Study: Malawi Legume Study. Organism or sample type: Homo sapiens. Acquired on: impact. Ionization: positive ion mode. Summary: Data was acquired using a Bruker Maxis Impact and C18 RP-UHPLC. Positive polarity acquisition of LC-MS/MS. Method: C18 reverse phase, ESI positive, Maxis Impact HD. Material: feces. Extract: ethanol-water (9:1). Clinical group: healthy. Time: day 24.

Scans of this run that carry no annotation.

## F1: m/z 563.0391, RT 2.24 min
(156.014, 2),(230.118, 3),(271.032, 4),(291.145, 14),(292.155, 3),(293.014, 100),(294.016, 13),(295.012, 10),(311.023, 9)

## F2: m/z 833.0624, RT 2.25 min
(293.014, 100),(294.016, 13),(295.009, 10),(311.024, 7),(563.039, 15),(564.043, 3),(565.039, 4)

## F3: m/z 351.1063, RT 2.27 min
(111.043, 8),(117.057, 11),(121.028, 8),(136.075, 10),(145.031, 9),(177.054, 9),(207.987, 11),(303.180, 9),(306.111, 10),(351.104, 100)

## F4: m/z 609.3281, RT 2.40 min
(127.088, 20),(128.093, 13),(155.081, 38),(156.092, 14),(229.153, 12),(252.140, 18),(353.191, 16),(381.175, 14),(433.770, 17),(609.327, 100)

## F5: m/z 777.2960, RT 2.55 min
(204.108, 8),(229.205, 17),(285.020, 13),(335.058, 9),(344.293, 8),(474.095, 8),(493.277, 100),(494.291, 20),(576.635, 10),(703.070, 8)

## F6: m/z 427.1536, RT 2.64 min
(107.051, 100),(116.070, 88),(129.055, 13),(147.065, 18),(156.074, 21),(175.055, 57),(177.049, 20),(191.069, 18),(294.183, 14),(427.150, 69)

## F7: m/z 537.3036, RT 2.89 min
(119.051, 9),(147.045, 20),(150.053, 9),(171.157, 10),(204.101, 11),(391.275, 10),(392.270, 14),(454.109, 10),(529.771, 9),(537.310, 100)

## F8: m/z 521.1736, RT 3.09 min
(117.036, 5),(124.086, 4),(145.028, 20),(177.056, 100),(178.060, 11),(255.118, 7),(301.112, 6),(303.247, 6),(345.114, 16),(519.285, 5)

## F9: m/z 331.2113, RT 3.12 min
(149.061, 19),(163.042, 7),(173.073, 5),(209.100, 5),(227.130, 5),(253.067, 6),(269.083, 5),(311.106, 5),(329.218, 5),(331.212, 100)

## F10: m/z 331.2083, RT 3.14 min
(149.059, 5),(186.089, 3),(232.105, 2),(243.128, 3),(265.116, 3),(286.991, 3),(303.100, 3),(319.118, 3),(329.196, 13),(331.209, 100)

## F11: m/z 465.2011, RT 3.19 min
(156.077, 12),(227.080, 11),(252.076, 11),(254.972, 11),(268.162, 10),(371.126, 10),(409.098, 14),(463.153, 14),(463.274, 10),(465.195, 100)

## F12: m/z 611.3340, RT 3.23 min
(107.049, 46),(267.107, 47),(343.168, 85),(600.837, 53),(601.341, 74),(608.319, 100),(608.833, 64),(609.214, 47),(609.286, 54),(609.337, 74)

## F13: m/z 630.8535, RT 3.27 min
(89.060, 100),(113.061, 80),(137.059, 100),(263.124, 69),(419.443, 75),(500.033, 71),(513.037, 88),(597.223, 73),(611.849, 88),(622.847, 71)

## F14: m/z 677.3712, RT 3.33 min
(133.088, 12),(402.198, 10),(472.939, 10),(543.097, 10),(666.378, 22),(667.366, 10),(674.354, 25),(674.853, 20),(675.256, 12),(677.365, 100)

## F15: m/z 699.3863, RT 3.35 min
(133.085, 16),(134.091, 13),(177.110, 12),(389.990, 10),(688.408, 11),(688.902, 12),(689.400, 18),(696.363, 13),(696.895, 24),(699.378, 100)

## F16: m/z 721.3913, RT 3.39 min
(89.068, 14),(445.081, 12),(489.825, 9),(536.082, 10),(564.745, 10),(710.400, 13),(710.897, 12),(718.381, 20),(718.912, 30),(721.401, 100)

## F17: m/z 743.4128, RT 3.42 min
(89.062, 22),(133.084, 13),(165.103, 9),(433.176, 100),(434.180, 15),(732.427, 15),(740.388, 19),(740.433, 9),(740.912, 17),(743.404, 89)

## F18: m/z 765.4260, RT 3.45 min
(89.061, 15),(436.161, 13),(478.966, 15),(519.222, 14),(520.199, 12),(747.660, 9),(756.430, 10),(762.940, 22),(763.449, 25),(765.421, 100)

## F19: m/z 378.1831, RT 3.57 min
(85.029, 75),(129.056, 100),(153.101, 66),(195.137, 89),(217.094, 95),(270.166, 57),(276.987, 54),(331.229, 62),(370.162, 95),(376.202, 75)

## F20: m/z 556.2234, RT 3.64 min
(122.060, 17),(179.097, 15),(180.103, 100),(181.103, 10),(256.081, 14),(301.157, 43),(302.155, 11),(303.171, 37),(304.174, 14),(490.928, 10)

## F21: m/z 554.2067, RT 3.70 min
(156.014, 37),(180.103, 100),(258.896, 14),(276.134, 24),(303.172, 25),(311.030, 12),(389.125, 12),(431.139, 30),(432.143, 14),(452.079, 14)

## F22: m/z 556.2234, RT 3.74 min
(156.012, 49),(157.015, 18),(230.131, 18),(232.106, 17),(259.112, 48),(367.162, 43),(389.123, 19),(431.144, 35),(432.152, 17),(556.225, 100)

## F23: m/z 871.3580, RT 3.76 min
(177.058, 8),(228.068, 5),(249.116, 6),(308.132, 5),(349.216, 5),(361.083, 5),(565.195, 5),(733.280, 6),(869.331, 9),(871.354, 100)

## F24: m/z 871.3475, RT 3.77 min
(219.092, 5),(256.096, 5),(257.030, 5),(299.128, 5),(353.031, 5),(474.210, 5),(529.453, 5),(598.282, 5),(767.561, 5),(871.354, 100)

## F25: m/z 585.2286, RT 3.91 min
(147.047, 9),(225.142, 5),(277.159, 5),(343.167, 100),(344.168, 8),(439.185, 4),(464.212, 8),(467.235, 4),(548.321, 5),(585.234, 8)

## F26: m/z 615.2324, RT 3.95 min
(145.027, 22),(177.055, 100),(179.060, 18),(256.058, 21),(261.152, 13),(291.071, 11),(337.106, 11),(439.186, 47),(537.470, 11),(615.227, 65)

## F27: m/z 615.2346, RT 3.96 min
(145.029, 38),(177.055, 76),(178.053, 11),(321.081, 11),(439.194, 45),(440.193, 23),(493.765, 12),(570.358, 13),(601.283, 16),(615.236, 100)

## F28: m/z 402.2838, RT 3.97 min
(107.088, 9),(121.106, 9),(137.132, 17),(155.146, 10),(279.060, 13),(317.227, 11),(348.982, 7),(353.077, 8),(400.267, 9),(402.290, 100)

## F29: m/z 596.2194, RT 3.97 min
(107.139, 12),(217.125, 11),(223.119, 11),(236.989, 10),(270.011, 11),(299.140, 100),(300.145, 21),(341.935, 10),(389.982, 11),(524.086, 10)

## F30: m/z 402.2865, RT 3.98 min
(85.027, 15),(137.101, 8),(163.148, 23),(166.089, 8),(181.159, 9),(271.960, 9),(278.159, 10),(365.298, 12),(400.311, 8),(402.287, 100)

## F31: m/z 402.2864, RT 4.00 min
(137.133, 14),(150.938, 7),(155.137, 6),(223.170, 6),(283.090, 8),(290.807, 6),(294.089, 7),(325.188, 11),(373.078, 8),(402.284, 100)

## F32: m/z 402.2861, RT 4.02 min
(81.073, 7),(93.072, 12),(149.136, 7),(163.151, 8),(212.085, 7),(229.174, 7),(291.701, 7),(364.664, 8),(400.273, 8),(402.289, 100)

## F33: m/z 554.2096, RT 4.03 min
(146.060, 5),(177.057, 13),(239.122, 6),(240.079, 6),(240.130, 9),(265.092, 5),(299.141, 100),(300.145, 16),(301.167, 7),(551.253, 7)

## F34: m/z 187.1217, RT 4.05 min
(84.081, 9),(98.987, 10),(116.002, 10),(142.096, 9),(147.049, 9),(152.041, 12),(157.054, 12),(166.074, 9),(181.952, 27),(187.122, 100)

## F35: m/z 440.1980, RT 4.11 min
(145.029, 18),(149.060, 6),(177.055, 100),(178.058, 14),(239.185, 4),(265.174, 6),(291.134, 8),(293.080, 6),(308.070, 8),(325.107, 15)

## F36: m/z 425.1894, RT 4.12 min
(94.998, 8),(145.030, 10),(146.032, 7),(147.043, 18),(149.060, 8),(177.056, 100),(178.060, 18),(308.067, 29),(325.103, 12),(331.352, 8)

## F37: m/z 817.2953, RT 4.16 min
(145.034, 11),(147.040, 12),(173.055, 10),(177.056, 32),(329.128, 8),(368.131, 8),(422.163, 9),(796.333, 8),(814.332, 11),(817.295, 100)

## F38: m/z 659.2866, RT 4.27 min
(131.051, 10),(171.034, 10),(177.055, 100),(191.212, 12),(265.057, 16),(265.085, 13),(352.953, 10),(415.351, 10),(539.238, 12),(657.182, 10)

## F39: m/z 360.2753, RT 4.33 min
(85.027, 14),(198.077, 10),(254.167, 11),(255.111, 10),(270.151, 10),(300.057, 14),(336.178, 14),(351.656, 11),(358.262, 14),(360.280, 100)

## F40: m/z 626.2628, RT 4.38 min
(147.048, 25),(177.056, 26),(243.939, 8),(387.023, 7),(394.987, 11),(395.100, 9),(622.036, 11),(623.036, 100),(623.393, 7),(624.028, 26)

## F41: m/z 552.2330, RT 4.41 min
(395.231, 25),(413.236, 27),(414.238, 19),(431.249, 17),(511.206, 32),(520.026, 12),(529.212, 100),(530.223, 13),(531.219, 12),(548.231, 16)

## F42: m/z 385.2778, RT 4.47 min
(85.026, 42),(121.104, 44),(159.115, 38),(163.146, 38),(189.017, 26),(242.130, 26),(277.218, 37),(311.122, 26),(370.338, 26),(385.282, 100)

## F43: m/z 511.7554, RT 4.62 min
(85.030, 6),(279.040, 13),(293.018, 6),(425.090, 9),(481.086, 14),(491.246, 8),(500.247, 100),(500.752, 62),(501.247, 11),(511.756, 7)

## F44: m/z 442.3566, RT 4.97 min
(107.066, 7),(169.091, 8),(191.026, 7),(191.176, 7),(216.166, 7),(235.170, 8),(261.221, 15),(348.920, 7),(396.126, 8),(442.355, 100)

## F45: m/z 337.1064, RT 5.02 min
(98.977, 4),(247.102, 3),(256.116, 5),(284.089, 3),(293.135, 3),(295.018, 4),(302.981, 4),(322.081, 3),(335.221, 5),(337.105, 100)

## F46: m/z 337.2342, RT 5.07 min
(204.900, 8),(231.008, 9),(235.166, 9),(304.140, 9),(307.260, 9),(319.300, 10),(332.230, 9),(335.188, 10),(335.220, 9),(337.237, 100)

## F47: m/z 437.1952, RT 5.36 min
(95.074, 6),(109.102, 6),(146.049, 5),(234.921, 6),(236.999, 5),(255.210, 5),(299.254, 26),(378.730, 6),(435.329, 8),(437.198, 100)

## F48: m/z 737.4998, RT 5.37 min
(142.967, 8),(323.228, 9),(414.039, 8),(416.866, 9),(450.218, 10),(543.273, 9),(556.327, 13),(590.257, 10),(717.388, 9),(737.506, 100)

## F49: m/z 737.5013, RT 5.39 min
(212.894, 4),(266.042, 4),(342.209, 4),(364.835, 4),(376.077, 4),(428.094, 4),(437.217, 4),(669.177, 4),(679.249, 5),(737.506, 100)

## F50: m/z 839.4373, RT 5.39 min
(337.260, 9),(358.258, 9),(442.327, 12),(450.216, 11),(500.734, 8),(509.151, 13),(522.983, 10),(794.318, 9),(797.012, 12),(839.426, 100)

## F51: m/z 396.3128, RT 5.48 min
(85.027, 22),(131.984, 10),(145.105, 10),(172.060, 10),(212.923, 10),(239.140, 9),(308.723, 9),(364.060, 11),(394.305, 30),(396.318, 100)

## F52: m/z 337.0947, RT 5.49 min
(123.118, 37),(169.102, 44),(189.002, 37),(201.167, 56),(247.874, 39),(257.015, 37),(307.157, 39),(312.032, 48),(316.110, 59),(335.189, 100)

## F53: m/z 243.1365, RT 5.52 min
(85.103, 9),(95.083, 6),(119.960, 11),(123.013, 8),(134.070, 6),(201.060, 9),(220.974, 7),(225.185, 7),(237.949, 6),(243.135, 100)

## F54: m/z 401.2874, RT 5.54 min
(133.060, 22),(134.064, 14),(191.149, 7),(228.055, 8),(275.099, 7),(292.950, 6),(360.878, 9),(397.140, 7),(399.323, 8),(401.285, 100)

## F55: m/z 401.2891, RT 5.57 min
(133.056, 6),(139.155, 4),(146.100, 8),(149.989, 6),(278.044, 6),(346.966, 5),(364.674, 5),(377.069, 6),(399.307, 12),(401.289, 100)

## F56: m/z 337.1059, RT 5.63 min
(77.050, 4),(191.185, 5),(211.062, 4),(224.135, 5),(261.109, 7),(271.185, 4),(313.198, 5),(317.181, 8),(335.187, 7),(337.106, 100)

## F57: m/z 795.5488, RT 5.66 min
(167.147, 3),(184.067, 3),(325.122, 4),(357.016, 3),(489.512, 3),(527.295, 3),(536.164, 3),(538.525, 6),(556.792, 3),(795.549, 100)

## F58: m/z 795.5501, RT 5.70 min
(177.987, 2),(380.270, 3),(414.174, 2),(462.090, 3),(497.228, 2),(661.232, 3),(730.986, 2),(732.991, 3),(792.598, 3),(795.547, 100)

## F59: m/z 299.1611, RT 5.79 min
(171.132, 14),(212.200, 14),(216.005, 17),(224.938, 14),(247.249, 15),(257.251, 16),(270.277, 100),(282.282, 55),(297.250, 16),(299.160, 43)

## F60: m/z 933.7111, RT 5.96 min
(261.103, 9),(319.197, 8),(337.207, 49),(338.210, 8),(343.223, 8),(355.217, 100),(356.221, 20),(373.229, 9),(635.459, 90),(636.463, 39)
